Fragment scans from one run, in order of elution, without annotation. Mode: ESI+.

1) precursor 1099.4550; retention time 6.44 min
<mz_values>236.1353 327.2281 335.1761 337.1032 338.0961 473.0204 474.0177 491.0247 492.0374 526.2906 531.5377 533.1948 561.1539 658.3115 781.8209 786.8685 789.2964 789.6346 842.8616 886.4481 960.4500 1099.4596</mz_values>
<intensity_values>4 4 4 24 7 12 4 39 8 4 4 4 4 5 5 4 4 4 4 4 4 100</intensity_values>

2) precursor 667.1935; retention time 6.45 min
<mz_values>149.0579 184.0752 247.0892 334.0969 337.1039 338.1068 339.1039 349.1758 351.1201 351.2158 353.0764 353.1975 354.0822 355.0786 355.2116 368.1785 369.1911 373.2228 374.2252 391.2337 663.4297 665.4360</mz_values>
<intensity_values>7 4 3 8 100 28 4 3 13 5 85 4 20 4 4 3 6 16 5 7 4 10</intensity_values>

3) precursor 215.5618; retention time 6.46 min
<mz_values>77.0382 90.9027 105.0347 106.0361 119.0892 137.0102 142.0331 147.9829 150.1553 160.9900 165.9929 175.0244 179.0008 179.0583 184.0028 186.0391 197.0102 197.9832 199.0598 202.0075 204.0511 208.9667</mz_values>
<intensity_values>6 4 79 12 2 3 3 8 2 33 13 3 63 3 8 3 100 3 3 3 3 3</intensity_values>

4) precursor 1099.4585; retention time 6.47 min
<mz_values>125.0584 243.1769 320.1528 337.1035 417.2347 473.0255 475.1663 491.0300 492.0386 493.0256 539.3118 615.5305 657.3303 684.3297 688.2950 697.3245 785.3231 865.0358 958.4285 1039.4241 1040.4548 1099.4602</mz_values>
<intensity_values>3 4 3 14 4 12 4 27 7 5 4 5 4 4 3 4 5 5 4 5 6 100</intensity_values>

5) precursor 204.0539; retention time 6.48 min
<mz_values>84.9599 105.0332 108.9767 116.9919 130.9763 147.0791 147.9897 148.0147 160.9904 165.9911 173.0020 179.0020 184.0028 191.0437 195.0867 196.0843 196.9867 197.0125 197.1221 200.0407 202.0114</mz_values>
<intensity_values>5 100 9 7 7 7 21 8 34 5 8 74 15 8 7 5 7 84 8 8 23</intensity_values>

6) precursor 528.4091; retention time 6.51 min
<mz_values>105.0326 111.0791 133.0889 149.0600 150.0623 215.0256 245.0674 263.0746 285.0656 301.0983 302.0962 319.1041 333.0919 334.0953 337.1058 371.0840 389.0929 459.1322 461.1214 511.3821 525.1717 526.1750</mz_values>
<intensity_values>4 4 3 8 5 3 6 5 3 6 5 6 4 8 3 3 5 3 3 3 100 61</intensity_values>

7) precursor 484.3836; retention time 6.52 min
<mz_values>105.0339 106.0371 149.0595 150.0628 199.0428 207.0467 225.0629 285.0602 303.0714 311.0736 326.1062 327.1082 329.0872 330.0884 355.1022 356.1047 357.0978 357.2513 459.1274 460.1326 461.1220</mz_values>
<intensity_values>51 2 100 9 2 2 5 4 5 2 23 6 13 6 21 10 5 4 36 12 8</intensity_values>

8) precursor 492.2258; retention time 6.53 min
<mz_values>105.0329 149.0592 150.0629 215.0239 267.0524 273.0737 334.0952 335.0982 336.0931 371.0802 372.0834 389.0846 475.1053 476.1086 489.3380 490.3436</mz_values>
<intensity_values>10 21 3 2 2 2 100 9 4 6 3 5 15 3 9 6</intensity_values>

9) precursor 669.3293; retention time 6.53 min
<mz_values>149.0592 247.0793 337.1033 338.1077 339.1065 339.2483 351.2469 353.0759 353.2020 354.0917 355.2138 357.1914 371.2097 373.2245 374.2276 391.2363 392.2418 399.0772 400.0789 666.4504 667.3193 669.3279</mz_values>
<intensity_values>5 4 48 9 4 3 4 22 6 7 26 4 14 100 18 55 7 11 4 4 4 20</intensity_values>

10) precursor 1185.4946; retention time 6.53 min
<mz_values>129.0672 149.0580 155.0892 337.1059 338.1093 371.0917 401.2390 469.7637 477.3103 504.2801 553.1509 591.2636 624.3356 639.8252 685.3187 852.7426 856.2179 864.4402 1081.4417 1125.4861 1183.5090 1185.4897</mz_values>
<intensity_values>3 4 3 6 4 3 3 3 3 3 4 3 5 3 3 3 3 4 3 4 4 100</intensity_values>

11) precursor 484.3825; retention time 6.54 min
<mz_values>105.0333 106.0399 133.0845 149.0590 150.0642 177.1124 199.0414 225.0588 249.0614 263.1813 303.0645 311.0747 326.1000 327.1037 327.1917 355.0985 356.0947 459.1247 460.1337 461.1194 467.3490 477.1391</mz_values>
<intensity_values>41 4 9 100 7 5 5 8 5 5 5 6 12 4 4 17 7 25 15 9 4 5</intensity_values>

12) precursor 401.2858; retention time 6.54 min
<mz_values>105.0326 106.0374 149.0598 150.0619 160.9903 168.0211 173.0860 178.9967 197.0103 215.0222 216.0270 219.1415 233.0291 233.1373 238.0377 259.2059 269.1073 283.0478 285.0687 306.9641 373.2157 401.2853</mz_values>
<intensity_values>12 2 7 4 3 2 3 4 5 16 3 3 2 2 2 2 2 2 2 2 3 100</intensity_values>

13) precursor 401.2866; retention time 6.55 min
<mz_values>105.0278 149.0586 151.0633 163.0153 178.9978 193.1388 197.0075 199.0431 215.0257 215.1227 221.1554 225.0586 227.0557 233.0366 264.0780 336.1707 337.1997 355.2152 357.2507 359.2496 373.2217 401.2849</mz_values>
<intensity_values>4 11 2 2 2 2 4 4 7 2 2 3 2 2 2 2 2 2 2 3 3 100</intensity_values>

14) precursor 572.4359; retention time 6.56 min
<mz_values>95.0827 121.0557 126.0599 143.1129 149.0569 149.0928 155.1065 165.0907 177.0958 189.1100 208.0739 227.1287 233.0804 245.1279 261.1095 279.0903 299.2563 337.1037 338.1056 364.2174 365.1435 409.0599</mz_values>
<intensity_values>6 3 4 3 9 4 3 3 4 4 3 3 5 4 46 3 3 100 11 5 3 3</intensity_values>

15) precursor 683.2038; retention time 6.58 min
<mz_values>149.0655 233.0781 234.0843 272.1016 283.0516 291.1201 337.1035 338.1062 353.0974 354.1040 355.1117 365.1365 366.1387 367.1489 369.0642 369.1377 371.1111 373.2252 387.0716 389.1051 405.0862 406.0751</mz_values>
<intensity_values>3 100 13 3 3 4 36 5 90 26 8 32 32 4 7 4 4 5 13 5 5 4</intensity_values>

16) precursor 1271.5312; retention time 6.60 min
<mz_values>203.1092 337.0674 337.1018 338.1133 391.2569 427.2670 450.2806 451.2871 639.3608 674.4011 695.9618 713.3440 771.4136 782.7328 890.4305 915.1305 1121.8545 1232.7761 1267.5503 1268.7021 1269.5649 1271.5305</mz_values>
<intensity_values>5 6 8 6 5 4 5 5 6 5 5 5 6 5 6 5 7 4 5 5 5 100</intensity_values>

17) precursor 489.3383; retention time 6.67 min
<mz_values>103.0383 121.1022 139.0708 149.0576 173.0730 175.1498 179.1417 194.9269 261.1144 262.1097 267.0536 282.7682 285.0990 305.2346 397.3017 410.2703 417.2495 418.7509 424.2706 429.2988 454.1918 489.3385</mz_values>
<intensity_values>5 5 4 5 4 4 4 4 33 6 4 4 4 4 4 4 5 4 4 6 4 100</intensity_values>

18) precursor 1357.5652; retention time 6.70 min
<mz_values>179.1111 261.1146 337.1044 365.1252 374.1837 391.2495 394.2576 408.1954 421.2338 495.2917 499.2497 635.2718 714.4005 751.3859 796.3860 953.4538 1046.5381 1216.5591 1319.6840 1352.6226 1354.6265 1357.5742</mz_values>
<intensity_values>6 6 14 5 5 5 5 6 5 8 4 5 5 4 8 5 5 6 5 8 9 100</intensity_values>

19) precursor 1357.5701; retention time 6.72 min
<mz_values>121.0659 161.1075 165.0891 167.1073 233.0810 337.1000 351.1233 385.2330 811.9965 822.8809 868.3710 875.4587 879.8259 917.4521 919.5849 1012.1553 1072.9004 1095.4932 1132.1350 1352.5964 1354.6377 1357.5688</mz_values>
<intensity_values>4 3 3 4 4 10 11 3 3 5 3 3 4 3 4 3 4 4 4 4 5 100</intensity_values>

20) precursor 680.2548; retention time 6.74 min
<mz_values>133.0884 337.1028 338.1079 351.1202 352.1226 353.1274 365.1341 366.1361</mz_values>
<intensity_values>2 16 5 100 22 4 35 8</intensity_values>

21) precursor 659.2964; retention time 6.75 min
<mz_values>147.0840 149.0613 163.0736 221.1366 233.0574 289.1192 289.2165 323.1989 333.2008 337.1050 341.1657 345.1776 346.1835 351.1217 365.1425</mz_values>
<intensity_values>2 8 4 2 3 8 2 2 2 21 2 100 15 4 3</intensity_values>

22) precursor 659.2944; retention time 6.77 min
<mz_values>89.0634 133.0843 149.0588 163.0786 175.1108 177.1162 218.1301 275.1630 289.1167 302.1711 333.1994 337.1042 345.1797 346.1869 351.1102 363.2051 367.1795 416.2338 451.2190 576.2844 610.7624 637.6990</mz_values>
<intensity_values>4 10 5 7 4 5 5 4 10 4 8 22 100 12 4 6 4 4 5 5 4 4</intensity_values>

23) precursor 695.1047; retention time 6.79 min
<mz_values>117.0907 131.0689 133.0845 165.0918 177.1084 177.1306 178.1203 188.1006 221.1379 235.1360 247.2041 265.1643 291.2298 292.2316 311.1980 333.2169 351.1187 363.1837 365.1343 407.2026 451.2278 695.1026</mz_values>
<intensity_values>17 19 100 14 43 21 20 15 43 15 39 20 51 15 14 25 17 14 24 21 27 14</intensity_values>

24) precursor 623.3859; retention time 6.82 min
<mz_values>89.0600 121.0639 131.0715 133.0852 165.0907 166.0892 177.1115 221.1356 232.1297 247.2042 254.1499 291.2304 307.2222 311.2037 337.1032 338.1075 339.1097 363.1779 407.1983 451.2291 452.2332 495.2557</mz_values>
<intensity_values>6 5 4 18 8 4 15 4 4 11 3 12 4 3 100 22 3 3 4 9 3 7</intensity_values>

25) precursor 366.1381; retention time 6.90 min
<mz_values>82.9794 105.0331 106.0360 124.0369 138.1286 147.0941 182.9967 185.0194 194.1142 195.0698 208.9265 215.0226 217.0942 218.0264 219.0182 231.0652 249.1296 255.0592 263.1529 305.1624 342.2027 366.1376</mz_values>
<intensity_values>14 63 17 11 9 12 10 13 12 10 8 22 14 11 21 15 9 11 11 14 9 100</intensity_values>

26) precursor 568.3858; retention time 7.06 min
<mz_values>89.0607 121.0644 133.0855 149.0592 150.0605 165.0901 166.0905 175.0977 177.1113 193.0853 209.1176 221.1355 235.1309 247.2029 248.2085 283.1731 291.2314 292.2354 341.0973 407.2009 451.2299 495.2601</mz_values>
<intensity_values>7 12 50 100 10 17 11 11 34 44 8 10 6 32 6 11 41 8 9 11 10 6</intensity_values>

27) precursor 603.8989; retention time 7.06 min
<mz_values>89.0618 121.0649 131.0712 133.0850 147.0794 163.0745 165.0921 175.0975 177.1118 209.1114 221.1350 247.2044 248.2076 261.1082 262.1095 291.2301 292.2331 362.1232 365.1336 366.1385 570.8370 581.8282</mz_values>
<intensity_values>6 6 4 22 4 5 13 6 11 4 8 12 5 21 5 26 6 8 100 21 5 4</intensity_values>

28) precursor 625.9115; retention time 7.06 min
<mz_values>89.0603 131.0690 133.0853 134.0875 147.0797 163.0754 163.1081 165.0902 175.0947 177.1110 221.1345 247.2023 262.1279 273.2228 283.1745 291.2303 292.2386 365.1342 366.1460 592.3492 603.3297 622.4203</mz_values>
<intensity_values>30 13 100 15 17 27 14 38 16 50 19 69 14 14 21 59 22 43 17 27 18 14</intensity_values>

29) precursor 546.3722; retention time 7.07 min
<mz_values>89.0583 121.0667 131.0685 133.0852 147.0779 149.0593 163.0751 165.0920 177.1108 209.1177 221.1433 239.1454 247.2044 273.2218 291.2312 292.2335 351.1458 365.1324 407.2013 431.9050 451.2321 495.2565</mz_values>
<intensity_values>24 17 17 100 12 44 94 29 73 19 20 11 53 13 65 16 20 14 23 11 28 26</intensity_values>

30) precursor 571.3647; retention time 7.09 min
<mz_values>89.0607 121.0643 133.0858 147.0807 149.0583 163.0779 165.0900 175.0967 177.1114 193.0860 209.1176 210.1172 221.1380 239.1508 247.2044 283.1731 291.2304 292.2331 365.1346 407.2043 451.2254 495.2570</mz_values>
<intensity_values>20 25 100 14 67 14 32 20 59 35 16 13 23 13 60 16 80 13 38 29 23 24</intensity_values>

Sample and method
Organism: Homo sapiens
Acquired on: maXis
Study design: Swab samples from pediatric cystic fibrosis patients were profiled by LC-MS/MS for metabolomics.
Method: maXis LC-MS/MS
Clinical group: pediatric cystic fibrosis
Data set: Pediatric CF samples
Accession: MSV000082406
